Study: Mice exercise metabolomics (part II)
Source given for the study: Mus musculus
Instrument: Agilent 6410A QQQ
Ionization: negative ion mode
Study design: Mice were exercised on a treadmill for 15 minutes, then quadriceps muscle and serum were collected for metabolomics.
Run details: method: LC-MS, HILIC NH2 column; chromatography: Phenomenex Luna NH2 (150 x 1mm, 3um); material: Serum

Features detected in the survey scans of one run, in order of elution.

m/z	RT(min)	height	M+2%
325.023	8.51	1.8e3	-
121.031	8.51	1.1e3	-
329.095	8.52	1.0e3	-
241.218	8.52	8.5e2	-
332.918	8.52	7.9e2	-
199.806	8.54	1.5e3	-
271.086	8.54	1.1e3	-
199.171	8.54	1.1e3	-
209.936	8.56	1.1e3	-
494.973	8.57	8.3e2	-
280.984	8.59	1.0e3	-
177.045	8.59	8.3e2	-
341.033	8.59	6.8e2	-
276.052	8.61	1.0e3	-
380.976	8.61	8.1e2	-
269.251	8.61	6.8e2	-
316.065	8.62	1.1e3	-
185.155	8.62	7.1e2	-
135.972	8.69	9.0e2	-
234.924	8.69	8.8e2	-
256.236	8.71	1.7e3	-
227.203	8.71	1.4e3	-
339.035	8.71	1.2e3	-
327.022	8.71	7.6e2	-
880.022	8.76	7.5e2	-
276.054	8.77	1.0e3	-
230.987	8.79	1.4e3	-
330.976	8.79	1.0e3	-
262.064	8.79	8.4e2	-
241.220	8.79	7.9e2	-
430.975	8.79	6.9e2	-
230.990	8.81	1.2e3	-
262.060	8.81	8.2e2	-
380.979	8.81	7.6e2	-
288.068	8.82	9.6e2	-
277.049	8.82	7.8e2	-
211.063	8.82	6.6e2	-
208.072	8.84	1.9e3	-
195.036	8.86	8.1e2	-
326.028	8.89	7.4e2	-
356.996	8.89	6.9e2	-
347.089	8.92	9.8e2	-
241.217	8.94	1.0e3	-
129.093	8.94	8.2e2	-
331.108	8.94	7.9e2	-
194.910	8.96	1.0e3	-
194.988	8.96	8.7e2	-
345.090	8.97	1.6e3	-
280.985	8.97	1.0e3	-
332.915	8.97	7.2e2	-
271.158	8.99	1.0e3	-
250.042	8.99	9.9e2	-
177.041	8.99	9.0e2	-
494.970	8.99	7.6e2	-
92.931	9.01	7.7e2	-
339.036	9.02	1.3e3	-
256.239	9.04	1.5e3	-
417.075	9.04	1.2e3	-
271.089	9.04	8.4e2	-
444.984	9.04	6.7e2	-
380.976	9.06	7.2e2	-
644.958	9.07	7.3e2	-
325.022	9.11	1.7e3	-
444.976	9.11	7.6e2	-
209.069	9.12	9.3e2	-
314.909	9.12	8.3e2	-
331.105	9.14	1.0e3	-
262.062	9.14	8.0e2	-
276.049	9.17	9.0e2	-
233.925	9.17	8.9e2	-
234.921	9.17	7.4e2	-
194.988	9.21	7.2e2	-
180.991	9.22	1.3e3	-
233.926	9.22	8.3e2	-
326.028	9.24	8.3e2	-
311.912	9.26	6.6e2	-
230.990	9.27	1.2e3	-
330.080	9.27	1.1e3	-
288.068	9.27	1.1e3	-
244.986	9.27	6.5e2	-
288.910	9.29	1.8e3	-
257.924	9.29	9.5e2	-
250.979	9.29	8.7e2	-
880.021	9.29	7.0e2	-
594.965	9.31	7.4e2	-
356.998	9.32	7.6e2	-
388.818	9.32	6.8e2	-
225.082	9.32	6.5e2	-
130.994	9.34	1.3e3	-
136.893	9.34	1.2e3	-
241.219	9.34	8.9e2	-
644.961	9.34	7.5e2	-
177.040	9.34	6.8e2	-
705.996	9.34	6.6e2	-
128.036	9.34	6.6e2	-
161.843	9.36	8.4e2	-
329.923	9.37	7.6e2	-
330.082	9.39	1.2e3	-
334.150	9.39	1.1e3	-
195.034	9.39	1.1e3	-
250.043	9.41	1.2e3	-
297.029	9.41	7.1e2	-
705.986	9.41	6.7e2	-
325.019	9.42	1.6e3	-
331.103	9.42	1.3e3	-
257.925	9.42	1.3e3	-
329.094	9.42	1.1e3	-
271.158	9.44	1.2e3	-
336.898	9.44	1.0e3	-
389.022	9.44	8.1e2	-
209.069	9.44	7.8e2	-
544.966	9.44	7.5e2	-
276.051	9.46	1.2e3	-
136.936	9.46	7.4e2	-
288.913	9.47	1.5e3	-
195.037	9.47	1.1e3	-
256.235	9.49	1.1e3	-
365.031	9.49	1.0e3	-
250.981	9.49	7.1e2	-
94.926	9.49	6.6e2	-
435.084	9.49	6.6e2	-
160.843	9.51	1.7e3	-
234.926	9.51	8.5e2	-
276.934	9.52	1.1e3	-
347.091	9.52	1.0e3	-
330.078	9.54	1.1e3	-
164.839	9.54	8.1e2	-
388.132	9.56	8.4e2	-
271.089	9.56	8.2e2	-
174.958	9.57	8.8e2	-
235.183	9.59	1.1e3	-
209.065	9.59	9.4e2	-
288.069	9.61	1.1e3	-
177.040	9.61	8.9e2	-
594.962	9.61	7.3e2	-
194.907	9.62	1.1e3	-
271.085	9.62	8.3e2	-
341.033	9.62	6.6e2	-
339.038	9.65	1.3e3	-
208.070	9.67	1.1e3	-
284.269	9.69	7.5e2	-
277.055	9.69	7.4e2	-
380.978	9.70	7.3e2	-
316.065	9.72	1.1e3	-
327.021	9.72	1.1e3	-
388.136	9.72	7.3e2	-
330.976	9.74	9.0e2	-
288.066	9.74	8.1e2	-
192.070	9.74	6.7e2	-
194.988	9.77	7.3e2	-
143.109	9.79	1.7e3	-
330.083	9.79	9.2e2	-
250.983	9.80	9.7e2	-
331.102	9.80	9.0e2	-
250.046	9.82	8.2e2	-
211.064	9.84	8.1e2	-
180.990	9.85	1.1e3	-
234.003	9.85	6.7e2	-
250.979	9.87	1.1e3	-
170.835	9.89	7.4e2	-
121.031	9.90	9.5e2	-
199.806	9.92	1.5e3	-
241.218	9.92	8.9e2	-
330.976	9.92	8.8e2	-
339.035	9.94	1.6e3	-
227.202	9.94	1.2e3	-
124.009	9.94	7.5e2	-
276.053	9.95	1.2e3	-
263.054	9.97	1.8e3	-
388.132	9.97	9.0e2	-
705.992	9.97	7.8e2	-
234.926	9.97	7.1e2	-
192.073	9.97	6.6e2	-
176.983	9.99	7.7e2	-
997.014	10.00	1.4e3	-
356.995	10.02	7.4e2	-
331.107	10.04	1.3e3	-
327.017	10.04	1.1e3	-
365.029	10.04	7.0e2	-
262.059	10.05	8.5e2	-
276.049	10.07	1.1e3	-
199.171	10.10	8.8e2	-
250.045	10.14	9.1e2	-
173.958	10.14	8.3e2	-
325.023	10.15	1.9e3	-
136.891	10.17	9.5e2	-
233.004	10.17	7.3e2	-
250.980	10.19	9.9e2	-
330.974	10.19	8.3e2	-
330.978	10.20	8.1e2	-
394.977	10.20	7.3e2	-
325.018	10.22	1.8e3	-
314.906	10.22	8.8e2	-
194.907	10.24	1.1e3	-
347.094	10.24	8.6e2	-
160.844	10.25	1.4e3	-
256.237	10.25	1.3e3	-
332.915	10.25	6.5e2	-
172.833	10.27	7.0e2	-
327.018	10.29	1.0e3	-
177.040	10.29	7.7e2	-
330.081	10.30	1.0e3	-
194.989	10.30	6.5e2	-
329.094	10.32	1.1e3	-
271.159	10.32	1.1e3	-
326.028	10.35	8.1e2	-
341.034	10.35	6.6e2	-
195.033	10.37	9.8e2	-
209.065	10.37	8.0e2	-
262.060	10.37	7.5e2	-
494.968	10.37	7.1e2	-
417.073	10.39	1.1e3	-
389.127	10.39	8.0e2	-
212.931	10.39	7.1e2	-
330.920	10.40	1.3e3	-
233.925	10.40	1.2e3	-
174.956	10.40	7.7e2	-
161.842	10.42	8.1e2	-
192.067	10.42	7.0e2	-
234.923	10.44	9.8e2	-
129.093	10.44	7.2e2	-
347.095	10.45	9.5e2	-
194.907	10.47	1.1e3	-
288.069	10.47	1.1e3	-
199.173	10.47	9.2e2	-
287.912	10.47	7.4e2	-
263.056	10.49	1.6e3	-
195.035	10.49	9.5e2	-
250.980	10.49	8.0e2	-
331.105	10.50	1.3e3	-
176.046	10.52	1.5e3	-
199.172	10.52	7.9e2	-
276.050	10.54	1.4e3	-
209.935	10.55	1.5e3	-
234.003	10.55	7.0e2	-
193.056	10.59	1.5e3	-
180.993	10.60	8.8e2	-
250.043	10.62	1.0e3	-
339.036	10.64	1.4e3	-
256.237	10.65	1.2e3	-
334.147	10.65	7.5e2	-
389.118	10.65	7.5e2	-
417.075	10.67	8.5e2	-
487.284	10.67	6.8e2	-
330.081	10.69	1.3e3	-
470.257	10.69	6.7e2	-
280.983	10.70	8.0e2	-
330.919	10.72	1.1e3	-
176.984	10.72	9.1e2	-
331.106	10.77	1.4e3	-
195.033	10.77	1.1e3	-
347.094	10.77	7.2e2	-
150.888	10.79	8.3e2	-
380.977	10.79	6.7e2	-
211.068	10.79	6.6e2	-
209.937	10.80	1.3e3	-
271.160	10.80	1.0e3	-
235.182	10.82	8.8e2	-
177.039	10.82	8.5e2	-
389.126	10.82	6.9e2	-
347.090	10.84	1.1e3	-
284.272	10.84	6.5e2	-
227.202	10.85	9.8e2	-
336.902	10.85	6.6e2	-
171.142	10.87	1.3e3	-
487.289	10.87	7.3e2	-
180.989	10.89	7.9e2	-
389.119	10.89	7.0e2	-
317.095	10.89	6.7e2	-
330.974	10.90	8.3e2	-
806.986	10.90	7.8e2	-
152.885	10.90	7.7e2	-
152.940	10.92	7.6e2	-
174.956	10.94	8.5e2	-
262.060	10.94	7.1e2	-
327.017	10.97	1.0e3	-
136.890	10.97	1.0e3	-
280.985	10.99	9.0e2	-
326.030	10.99	7.3e2	-
94.927	11.00	1.2e3	-
180.993	11.00	7.8e2	-
284.267	11.05	7.0e2	-
177.036	11.07	8.7e2	-
227.206	11.07	6.9e2	-
263.055	11.09	1.6e3	-
330.923	11.09	1.3e3	-
314.909	11.09	6.6e2	-
176.046	11.10	1.3e3	-
174.958	11.12	7.5e2	-
171.139	11.14	1.2e3	-
208.072	11.14	1.0e3	-
257.928	11.14	6.9e2	-
209.068	11.15	6.9e2	-
356.993	11.17	7.1e2	-
170.834	11.19	1.0e3	-
176.984	11.19	9.9e2	-
241.218	11.19	7.5e2	-
168.840	11.19	6.8e2	-
150.887	11.20	7.6e2	-
162.838	11.22	1.7e3	-
176.987	11.22	1.1e3	-
230.987	11.22	9.1e2	-
336.898	11.22	8.9e2	-
115.079	11.25	1.2e3	-
250.044	11.25	8.7e2	-
316.064	11.27	1.2e3	-
121.031	11.27	1.0e3	-
705.992	11.27	7.8e2	-
171.140	11.29	1.4e3	-
330.920	11.29	1.2e3	-
116.966	11.29	9.5e2	-
233.926	11.30	1.1e3	-
201.802	11.32	6.9e2	-
276.050	11.35	1.3e3	-
341.034	11.35	8.3e2	-
195.033	11.39	1.0e3	-
280.988	11.39	7.4e2	-
331.108	11.40	1.2e3	-
164.838	11.40	8.5e2	-
287.914	11.42	6.9e2	-
92.929	11.45	1.4e3	-
250.982	11.47	1.2e3	-
208.072	11.47	8.0e2	-
116.970	11.47	7.7e2	-
152.885	11.47	6.7e2	-
176.047	11.49	1.1e3	-
195.037	11.49	1.0e3	-
199.172	11.49	7.1e2	-
116.967	11.50	1.1e3	-
339.037	11.52	1.5e3	-
136.892	11.54	1.4e3	-
329.093	11.54	1.1e3	-
276.050	11.55	9.2e2	-
180.992	11.55	7.7e2	-
347.091	11.57	1.1e3	-
233.925	11.59	1.4e3	-
115.078	11.59	1.1e3	-
334.150	11.60	9.6e2	-
168.840	11.62	8.1e2	-
327.021	11.64	1.2e3	-
280.988	11.64	7.2e2	-
195.033	11.65	1.1e3	-
326.027	11.65	7.0e2	-
304.063	11.65	6.7e2	-
388.129	11.65	6.5e2	-
339.036	11.67	1.3e3	-
256.239	11.67	1.1e3	-
806.988	11.69	8.3e2	-
209.067	11.69	7.0e2	-
316.063	11.70	9.6e2	-
336.896	11.70	9.0e2	-
164.835	11.70	7.5e2	-
250.041	11.72	1.2e3	-
121.030	11.72	9.9e2	-
280.985	11.72	6.5e2	-
487.282	11.75	9.5e2	-
472.255	11.77	8.4e2	-
255.822	11.77	6.9e2	-
256.237	11.80	1.2e3	-
388.133	11.80	9.7e2	-
327.016	11.82	1.2e3	-
271.158	11.82	8.8e2	-
230.988	11.82	7.8e2	-
330.977	11.82	6.8e2	-
176.983	11.84	8.3e2	-
193.055	11.85	1.3e3	-
347.088	11.87	9.0e2	-
471.258	11.89	6.8e2	-
130.995	11.90	6.5e2	-
276.051	11.92	1.1e3	-
341.032	11.92	9.3e2	-
326.029	11.92	8.8e2	-
132.868	11.92	7.8e2	-
168.837	11.92	7.1e2	-
168.839	11.94	7.4e2	-
201.805	11.95	7.0e2	-
208.071	12.00	1.1e3	-
285.099	12.04	1.3e3	-
314.906	12.04	7.7e2	-
334.149	12.04	7.7e2	-
501.261	12.05	7.0e2	-
489.278	12.05	6.8e2	-
171.140	12.07	1.2e3	-
211.933	12.07	7.3e2	-
129.093	12.07	7.2e2	-
172.832	12.09	1.2e3	-
316.065	12.09	1.1e3	-
341.033	12.09	9.2e2	-
330.081	12.10	1.0e3	-
209.070	12.10	6.5e2	-
235.185	12.12	7.7e2	-
635.358	12.14	8.5e2	-
304.065	12.14	8.5e2	-
314.911	12.14	7.9e2	-
257.926	12.14	6.5e2	-
233.929	12.15	1.4e3	-
132.872	12.15	8.5e2	-
330.977	12.15	7.5e2	-
316.069	12.17	9.0e2	-
388.136	12.17	7.5e2	-
